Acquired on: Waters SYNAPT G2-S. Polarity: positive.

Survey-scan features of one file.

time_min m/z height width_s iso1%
0.72 293.1089 5.3e2 16 -
0.74 565.5167 5.3e2 23 -
0.74 635.4959 4.8e2 16 -
0.74 264.8991 3.7e2 7 -
0.76 824.3166 5.6e2 19 -
0.76 691.4906 4.4e2 7 -
0.76 439.3420 3.1e2 11 -
0.78 365.2045 5.6e2 7 -
0.79 240.8838 7.2e2 18 -
0.79 215.0346 5.2e2 16 -
0.79 272.8776 4.8e2 15 -
0.79 283.2624 4.0e2 6 -
0.83 181.1252 5.5e2 10 -
0.83 164.1005 4.5e2 7 -
0.83 413.2874 4.5e2 8 -
0.83 157.0457 4.0e2 9 -
0.85 123.0756 6.1e2 14 -
0.88 270.2789 4.0e2 7 -
